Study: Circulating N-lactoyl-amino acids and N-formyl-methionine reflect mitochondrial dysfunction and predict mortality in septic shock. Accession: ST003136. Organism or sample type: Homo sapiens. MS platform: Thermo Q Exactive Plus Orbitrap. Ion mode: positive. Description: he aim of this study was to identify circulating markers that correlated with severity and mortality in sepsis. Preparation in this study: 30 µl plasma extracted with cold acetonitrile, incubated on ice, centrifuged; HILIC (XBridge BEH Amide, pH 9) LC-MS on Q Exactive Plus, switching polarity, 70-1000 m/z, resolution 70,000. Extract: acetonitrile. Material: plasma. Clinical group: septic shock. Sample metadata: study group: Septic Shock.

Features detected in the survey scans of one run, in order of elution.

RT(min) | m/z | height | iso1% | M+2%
2.21 | 462.202 | 8.0e4 | - | -
2.21 | 791.346 | 6.9e4 | - | -
2.21 | 600.282 | 5.5e4 | - | -
2.21 | 213.148 | 4.7e4 | - | -
2.21 | 831.393 | 4.7e4 | - | -
2.23 | 302.215 | 4.9e5 | - | -
2.23 | 104.071 | 4.3e5 | - | -
2.23 | 696.437 | 1.7e5 | 41 | -
2.23 | 98.060 | 1.5e5 | - | -
2.23 | 546.355 | 1.0e5 | - | -
2.23 | 153.074 | 9.9e4 | - | -
2.23 | 784.489 | 9.0e4 | 40 | -
2.23 | 455.093 | 7.4e4 | - | -
2.23 | 164.074 | 7.4e4 | - | -
2.23 | 153.055 | 5.8e4 | - | -
2.23 | 103.075 | 5.5e4 | - | -
2.23 | 500.322 | 5.4e4 | - | -
2.23 | 522.221 | 4.6e4 | - | -
2.23 | 141.066 | 4.6e4 | - | -
2.25 | 333.144 | 8.8e5 | 18 | -
2.25 | 169.097 | 5.7e5 | - | -
2.25 | 130.159 | 5.2e5 | - | -
2.25 | 670.228 | 4.8e5 | 28 | -
2.25 | 544.339 | 3.8e5 | - | -
2.25 | 423.275 | 3.2e5 | 58 | -
2.25 | 445.288 | 3.2e5 | - | -
2.25 | 598.290 | 2.1e5 | - | -
2.25 | 489.314 | 2.0e5 | - | -
2.25 | 658.286 | 1.6e5 | - | -
2.25 | 149.063 | 9.1e4 | - | -
2.25 | 134.081 | 8.6e4 | - | -
2.25 | 410.290 | 8.2e4 | - | -
2.25 | 194.092 | 7.4e4 | - | -
2.25 | 449.214 | 7.1e4 | - | -
2.25 | 444.368 | 5.0e4 | - | -
2.25 | 386.181 | 5.0e4 | - | -
2.25 | 109.076 | 4.8e4 | - | -
2.25 | 615.244 | 4.8e4 | - | -
2.27 | 471.197 | 2.2e5 | 24 | 41
2.27 | 387.293 | 2.1e5 | - | -
2.27 | 425.083 | 2.0e5 | - | -
2.27 | 486.197 | 1.2e5 | - | -
2.27 | 102.055 | 8.3e4 | - | -
2.27 | 466.352 | 7.4e4 | - | -
2.27 | 872.541 | 4.9e4 | - | -
2.27 | 168.077 | 4.8e4 | - | -
2.27 | 212.164 | 4.7e4 | - | -
2.27 | 453.175 | 4.5e4 | - | -
2.27 | 512.334 | 4.4e4 | - | -
2.29 | 340.248 | 3.2e5 | - | -
2.29 | 154.063 | 2.8e5 | - | -
2.29 | 220.060 | 2.6e5 | - | -
2.29 | 467.301 | 2.4e5 | 56 | -
2.29 | 442.352 | 2.2e5 | 31 | -
2.29 | 127.087 | 2.0e5 | - | -
2.29 | 330.263 | 1.3e5 | - | -
2.29 | 512.268 | 9.5e4 | - | -
2.29 | 112.076 | 8.4e4 | - | -
2.29 | 555.353 | 7.1e4 | - | -
2.29 | 93.021 | 6.2e4 | - | -
2.29 | 127.050 | 5.9e4 | - | -
2.29 | 481.312 | 5.4e4 | - | -
2.29 | 577.367 | 5.4e4 | - | -
2.29 | 419.315 | 4.6e4 | - | -
2.31 | 597.287 | 7.0e5 | - | -
2.31 | 328.248 | 6.6e5 | 19 | -
2.31 | 494.324 | 3.2e5 | 30 | -
2.31 | 526.292 | 2.7e5 | - | -
2.31 | 108.044 | 1.6e5 | - | -
2.31 | 450.051 | 1.6e5 | - | -
2.31 | 362.088 | 1.2e5 | - | -
2.31 | 542.323 | 1.2e5 | - | -
2.31 | 757.271 | 1.1e5 | - | -
2.31 | 472.363 | 9.8e4 | - | -
2.31 | 283.122 | 9.8e4 | - | -
2.31 | 533.341 | 9.5e4 | - | -
2.31 | 265.129 | 7.7e4 | - | -
2.31 | 479.295 | 5.6e4 | - | -
2.31 | 183.113 | 5.4e4 | - | -
2.31 | 159.113 | 5.2e4 | - | -
2.31 | 519.325 | 4.7e4 | - | -
2.33 | 177.066 | 6.4e5 | 10 | -
2.33 | 489.816 | 1.1e5 | 35 | -
2.33 | 504.276 | 5.2e4 | - | -
2.35 | 225.098 | 1.2e5 | - | -
2.35 | 341.251 | 8.0e4 | - | -
2.35 | 424.160 | 7.5e4 | - | -
2.35 | 215.085 | 7.4e4 | - | -
2.35 | 440.337 | 6.8e4 | - | -
2.35 | 486.122 | 6.7e4 | - | -
2.35 | 355.263 | 5.9e4 | - | -
2.35 | 263.075 | 5.8e4 | - | -
2.35 | 466.278 | 5.3e4 | - | -
2.35 | 95.024 | 5.1e4 | - | -
2.35 | 160.097 | 5.0e4 | - | -
2.35 | 279.170 | 5.0e4 | - | -
2.35 | 381.227 | 4.7e4 | - | -
2.35 | 212.128 | 4.7e4 | - | -
2.35 | 514.172 | 4.6e4 | - | -
2.37 | 386.290 | 8.6e5 | - | -
2.37 | 241.093 | 7.4e5 | 10 | -
2.37 | 274.183 | 4.5e5 | - | -
2.37 | 151.061 | 2.5e5 | - | -
2.37 | 338.232 | 2.3e5 | 20 | -
2.37 | 412.305 | 1.8e5 | - | -
2.37 | 502.292 | 1.8e5 | 29 | -
2.37 | 480.308 | 1.8e5 | - | -
2.37 | 518.320 | 1.6e5 | - | -
2.37 | 416.337 | 1.6e5 | - | -
2.37 | 482.324 | 1.5e5 | - | -
2.37 | 462.267 | 1.5e5 | - | -
2.37 | 238.107 | 1.5e5 | - | -
2.37 | 276.199 | 1.4e5 | - | -
2.37 | 550.244 | 1.3e5 | 26 | -
2.37 | 224.066 | 1.2e5 | - | -
2.37 | 119.086 | 1.2e5 | - | -
2.37 | 527.296 | 7.9e4 | - | -
2.37 | 659.290 | 6.4e4 | - | -
2.37 | 578.245 | 6.3e4 | - | -
2.37 | 257.157 | 5.7e4 | - | -
2.37 | 602.242 | 5.6e4 | - | -
2.37 | 491.151 | 4.7e4 | - | -
2.37 | 199.094 | 4.5e4 | - | -
2.39 | 360.091 | 3.7e5 | 19 | -
2.39 | 414.321 | 2.9e5 | 28 | 76
2.39 | 148.097 | 1.5e5 | - | -
2.39 | 511.327 | 1.5e5 | - | -
2.39 | 104.992 | 9.8e4 | - | -
2.39 | 177.112 | 8.5e4 | - | -
2.39 | 599.285 | 6.2e4 | - | -
2.41 | 251.077 | 1.1e5 | - | -
2.41 | 194.081 | 8.4e4 | - | -
2.41 | 319.129 | 5.0e4 | - | -
2.41 | 147.076 | 4.7e4 | - | -
2.43 | 168.113 | 1.5e5 | - | -
2.43 | 137.046 | 1.2e5 | - | -
2.43 | 195.124 | 1.0e5 | - | -
2.43 | 578.405 | 1.0e5 | - | -
2.43 | 123.047 | 9.5e4 | - | -
2.43 | 350.117 | 6.8e4 | - | -
2.43 | 463.270 | 6.1e4 | - | -
2.43 | 206.081 | 5.1e4 | - | -
2.43 | 208.097 | 4.4e4 | - | -
2.45 | 163.123 | 8.5e5 | 11 | -
2.45 | 478.292 | 2.0e5 | - | -
2.45 | 493.168 | 1.7e5 | - | -
2.45 | 488.212 | 1.5e5 | 27 | -
2.45 | 454.292 | 1.1e5 | - | -
2.45 | 131.049 | 1.0e5 | - | -
2.45 | 129.066 | 8.3e4 | - | -
2.45 | 275.187 | 7.4e4 | - | -
2.45 | 295.154 | 7.2e4 | - | -
2.45 | 328.186 | 7.0e4 | - | -
2.45 | 417.319 | 6.5e4 | - | -
2.45 | 258.145 | 6.4e4 | - | -
2.45 | 277.118 | 5.6e4 | - | -
2.48 | 109.032 | 4.7e5 | - | -
2.48 | 145.097 | 2.4e5 | - | -
2.48 | 128.071 | 8.4e4 | - | -
2.48 | 413.309 | 5.1e4 | - | -
2.52 | 385.278 | 7.2e4 | - | -
2.52 | 120.081 | 5.2e4 | - | -
2.54 | 167.079 | 2.3e5 | - | -
2.56 | 279.207 | 3.0e5 | 19 | -
2.56 | 96.044 | 1.3e5 | - | -
2.56 | 331.107 | 8.4e4 | - | -
2.58 | 388.305 | 4.0e5 | 25 | -
2.58 | 384.274 | 3.1e5 | - | -
2.58 | 302.232 | 3.0e5 | 18 | -
2.58 | 345.126 | 2.8e5 | 17 | -
2.58 | 158.092 | 8.4e4 | - | -
2.58 | 347.160 | 5.8e4 | - | -
2.58 | 155.154 | 4.8e4 | - | -
2.60 | 102.066 | 2.7e5 | - | -
2.62 | 121.072 | 4.3e5 | - | -
2.64 | 150.058 | 9.0e5 | - | -
2.64 | 336.217 | 1.9e5 | 17 | -
2.64 | 356.243 | 1.4e5 | - | -
2.64 | 90.037 | 1.0e5 | - | -
2.64 | 283.175 | 5.8e4 | - | -
2.66 | 172.040 | 9.4e5 | 6 | 4
2.66 | 312.217 | 8.0e5 | 21 | -
2.66 | 533.325 | 5.2e5 | 31 | -
2.66 | 507.165 | 4.4e5 | - | -
2.66 | 490.139 | 4.4e5 | 24 | -
2.66 | 113.071 | 3.6e5 | - | -
2.66 | 393.056 | 2.1e5 | - | -
2.66 | 330.227 | 2.0e5 | - | -
2.66 | 300.217 | 2.0e5 | - | -
2.66 | 516.298 | 1.9e5 | 31 | -
2.66 | 498.288 | 1.1e5 | - | -
2.66 | 132.048 | 7.1e4 | - | -
2.66 | 283.140 | 6.2e4 | - | -
2.66 | 167.034 | 5.1e4 | - | -
2.66 | 269.103 | 4.8e4 | - | -
2.66 | 180.088 | 4.8e4 | - | -
2.66 | 152.054 | 4.6e4 | - | -
2.66 | 494.171 | 4.5e4 | - | -
2.66 | 108.048 | 4.5e4 | - | -
2.68 | 211.119 | 8.1e5 | 10 | -
2.68 | 181.108 | 7.7e5 | 9 | -
2.68 | 374.196 | 5.5e5 | 22 | -
2.68 | 491.165 | 8.1e4 | - | -
2.68 | 203.179 | 6.8e4 | - | -
2.68 | 382.258 | 6.7e4 | - | -
2.68 | 95.060 | 5.8e4 | - | -
2.70 | 247.050 | 5.1e4 | - | -
2.72 | 116.071 | 8.9e5 | 5 | -
2.72 | 168.090 | 1.5e5 | - | -
2.72 | 504.319 | 1.2e5 | 52 | -
2.72 | 311.237 | 8.2e4 | - | -
2.72 | 486.163 | 5.8e4 | - | -
2.72 | 122.071 | 4.8e4 | - | -
2.74 | 171.113 | 5.8e4 | - | -
2.74 | 282.119 | 4.8e4 | - | -
2.78 | 142.061 | 1.6e5 | - | -
2.78 | 139.098 | 8.0e4 | - | -
2.78 | 252.123 | 7.5e4 | - | -
2.78 | 482.308 | 6.3e4 | 59 | -
2.78 | 166.086 | 4.4e4 | - | -
2.80 | 230.100 | 3.2e5 | - | -
2.80 | 235.119 | 3.0e5 | 10 | -
2.80 | 247.097 | 2.5e5 | - | -
2.80 | 464.181 | 1.3e5 | 30 | -
2.80 | 377.145 | 1.1e5 | - | -
2.80 | 433.314 | 8.5e4 | - | -
2.80 | 144.982 | 7.6e4 | - | -
2.80 | 263.103 | 4.8e4 | - | -
2.80 | 127.039 | 4.5e4 | - | -
2.82 | 570.359 | 3.6e5 | 53 | -
2.82 | 248.168 | 3.4e5 | 14 | -
2.82 | 548.345 | 2.5e5 | 64 | -
2.82 | 414.300 | 2.1e5 | - | -
2.82 | 271.165 | 1.9e5 | - | -
2.82 | 526.332 | 1.8e5 | 65 | -
2.82 | 293.147 | 1.7e5 | - | -
2.82 | 512.121 | 1.7e5 | - | -
2.82 | 537.172 | 1.6e5 | 31 | -
2.82 | 200.037 | 1.5e5 | - | -
2.82 | 258.108 | 1.5e5 | - | -
2.82 | 85.028 | 1.3e5 | - | -
2.82 | 140.082 | 1.0e5 | - | -
2.82 | 174.055 | 8.9e4 | - | -
2.82 | 307.045 | 8.7e4 | - | -
2.82 | 346.241 | 8.7e4 | - | -
2.82 | 212.103 | 7.7e4 | - | -
2.82 | 451.324 | 7.0e4 | - | -
2.82 | 247.129 | 6.8e4 | - | -
2.82 | 553.145 | 6.7e4 | - | -
2.82 | 564.316 | 6.6e4 | - | -
2.82 | 528.095 | 6.0e4 | - | -
2.82 | 250.128 | 5.8e4 | - | -
2.82 | 430.945 | 5.4e4 | - | -
2.82 | 521.272 | 5.4e4 | - | -
2.82 | 516.317 | 5.1e4 | - | -
2.82 | 467.347 | 4.7e4 | - | -
2.84 | 329.091 | 1.8e5 | 14 | -
2.84 | 445.286 | 1.5e5 | - | -
2.84 | 167.074 | 1.4e5 | - | -
2.84 | 272.110 | 1.3e5 | - | -
2.84 | 582.096 | 1.3e5 | 32 | -
2.84 | 508.169 | 9.7e4 | - | -
2.84 | 232.064 | 9.4e4 | - | -
2.84 | 585.264 | 6.9e4 | 43 | -
2.84 | 199.180 | 5.8e4 | - | -
2.84 | 247.087 | 5.1e4 | - | -
2.84 | 135.997 | 4.9e4 | - | -
2.86 | 204.087 | 1.2e5 | - | -
2.86 | 231.142 | 7.7e4 | - | -
2.86 | 201.087 | 6.2e4 | - | -
2.86 | 189.055 | 4.4e4 | - | -
2.88 | 658.411 | 3.2e5 | 65 | -
2.88 | 248.105 | 3.0e5 | - | -
2.88 | 137.032 | 2.3e5 | - | -
2.88 | 132.987 | 1.6e5 | - | -
2.88 | 290.222 | 1.2e5 | - | -
2.88 | 480.278 | 1.1e5 | - | -
2.88 | 538.281 | 8.5e4 | - | -
2.88 | 499.289 | 6.1e4 | - | -
2.88 | 230.081 | 5.3e4 | - | -
2.90 | 360.274 | 8.8e5 | 21 | -
2.90 | 115.050 | 5.0e5 | - | -
2.90 | 118.065 | 4.2e5 | - | -
2.90 | 592.371 | 3.7e5 | 60 | -
2.90 | 636.398 | 3.6e5 | 32 | -
2.90 | 314.171 | 3.1e5 | 13 | -
2.90 | 493.208 | 3.0e5 | 31 | -
2.90 | 304.056 | 2.9e5 | 12 | -
2.90 | 432.310 | 2.9e5 | - | -
2.90 | 680.424 | 2.9e5 | 34 | -
2.90 | 450.321 | 2.5e5 | - | -
2.90 | 138.074 | 2.4e5 | 11 | -
2.90 | 132.081 | 2.3e5 | - | -
2.90 | 146.060 | 1.9e5 | - | -
2.90 | 256.300 | 1.5e5 | - | -
2.90 | 245.092 | 1.3e5 | - | -
2.90 | 472.303 | 1.1e5 | 36 | -
2.90 | 117.057 | 1.1e5 | - | -
2.90 | 292.165 | 9.5e4 | - | -
2.90 | 460.296 | 7.8e4 | - | -
2.90 | 270.087 | 7.4e4 | - | -
2.90 | 183.074 | 7.1e4 | - | -
2.90 | 445.620 | 6.7e4 | - | -
2.90 | 415.601 | 6.5e4 | 56 | -
2.90 | 383.171 | 6.1e4 | - | -
2.90 | 649.355 | 5.5e4 | - | -
2.90 | 551.189 | 5.3e4 | - | -
2.90 | 211.086 | 5.2e4 | - | -
2.90 | 397.310 | 5.2e4 | - | -
2.90 | 306.044 | 4.7e4 | - | -
2.90 | 477.213 | 4.7e4 | - | -
2.90 | 513.124 | 4.6e4 | - | -
2.90 | 579.238 | 4.6e4 | - | -
2.92 | 105.034 | 7.7e5 | - | -
2.92 | 180.065 | 7.5e5 | 10 | -
2.92 | 305.161 | 5.8e5 | 17 | -
2.92 | 270.040 | 5.5e5 | - | -
2.92 | 614.385 | 4.2e5 | 56 | -
2.92 | 515.190 | 3.5e5 | 31 | -
2.92 | 479.229 | 2.6e5 | 34 | -
2.92 | 444.952 | 2.0e5 | - | -
2.92 | 170.060 | 1.6e5 | - | -
2.92 | 125.071 | 1.6e5 | - | -
2.92 | 430.277 | 1.5e5 | 58 | -
2.92 | 162.058 | 9.3e4 | - | -
2.92 | 144.081 | 8.9e4 | - | -
2.92 | 415.304 | 6.2e4 | - | -
2.92 | 316.194 | 6.0e4 | - | -
2.92 | 278.150 | 6.0e4 | - | -
2.92 | 516.140 | 5.4e4 | - | -
2.92 | 142.065 | 5.3e4 | - | -
2.92 | 523.288 | 5.1e4 | - | -
2.92 | 284.062 | 5.0e4 | - | -
2.92 | 100.039 | 4.7e4 | - | -
2.92 | 187.063 | 4.6e4 | - | -
2.92 | 470.130 | 4.4e4 | - | -
2.94 | 150.091 | 4.6e5 | 10 | -
2.94 | 168.102 | 4.3e5 | 12 | -
2.94 | 187.087 | 2.0e5 | - | -
2.94 | 250.054 | 1.4e5 | - | -
2.94 | 301.118 | 1.1e5 | - | -
2.94 | 194.085 | 1.0e5 | - | -
2.94 | 286.015 | 7.5e4 | - | -
2.94 | 297.167 | 7.1e4 | - | -
2.94 | 415.153 | 6.0e4 | - | -
2.96 | 484.290 | 9.0e4 | - | -
2.96 | 246.152 | 6.9e4 | - | -
3.00 | 636.899 | 2.1e5 | - | -
3.00 | 166.072 | 2.0e5 | - | -
3.00 | 197.084 | 1.2e5 | - | -
3.02 | 583.255 | 1.0e6 | 34 | -
3.02 | 305.085 | 6.3e5 | 13 | -
3.02 | 283.103 | 4.3e5 | 12 | -
3.02 | 197.103 | 3.8e5 | 9 | -
3.02 | 154.061 | 3.5e5 | - | -
3.02 | 474.303 | 2.6e5 | 68 | -
3.02 | 286.103 | 2.3e5 | - | -
3.02 | 321.059 | 2.2e5 | 15 | -
3.02 | 308.085 | 2.2e5 | 16 | -
3.02 | 724.450 | 1.7e5 | 66 | -
3.02 | 680.926 | 1.7e5 | - | -
3.02 | 315.134 | 1.7e5 | 18 | -
3.02 | 581.238 | 1.6e5 | 59 | -
3.02 | 141.139 | 1.4e5 | - | -
3.02 | 230.048 | 1.3e5 | - | -
3.02 | 324.059 | 9.8e4 | - | -
3.02 | 193.108 | 7.1e4 | - | -
3.02 | 204.102 | 5.7e4 | - | -
3.02 | 271.044 | 5.7e4 | - | -
3.02 | 245.186 | 5.2e4 | - | -
3.02 | 206.118 | 4.9e4 | - | -
3.02 | 186.051 | 4.6e4 | - | -
3.02 | 219.066 | 4.4e4 | - | -
3.02 | 690.351 | 4.4e4 | - | -
3.04 | 218.048 | 5.4e5 | 8 | 5
3.04 | 183.088 | 4.8e5 | - | -
3.04 | 136.062 | 4.5e5 | 9 | 17
3.04 | 122.081 | 3.7e5 | - | -
3.04 | 459.627 | 2.3e5 | 60 | -
3.04 | 488.978 | 1.9e5 | 92 | -
3.04 | 702.437 | 1.9e5 | 79 | -
3.04 | 246.108 | 1.9e5 | - | -
3.04 | 292.022 | 1.0e5 | - | -
3.04 | 781.269 | 9.0e4 | - | -
3.04 | 359.124 | 8.4e4 | - | -
3.04 | 605.236 | 7.1e4 | 41 | -
3.04 | 121.065 | 6.7e4 | - | -
3.04 | 497.292 | 6.7e4 | - | -
3.04 | 665.245 | 6.0e4 | - | -
3.04 | 201.022 | 5.1e4 | - | -
3.04 | 563.267 | 5.1e4 | - | -
3.04 | 413.304 | 4.4e4 | - | -
3.06 | 341.157 | 1.1e5 | - | -
3.08 | 305.197 | 1.0e5 | - | -
3.08 | 269.126 | 4.8e4 | - | -
3.10 | 224.029 | 2.2e5 | - | -
3.10 | 104.992 | 1.2e5 | - | -
3.10 | 157.097 | 7.9e4 | - | -
3.12 | 175.002 | 5.0e5 | - | -
3.12 | 295.066 | 1.9e5 | - | -
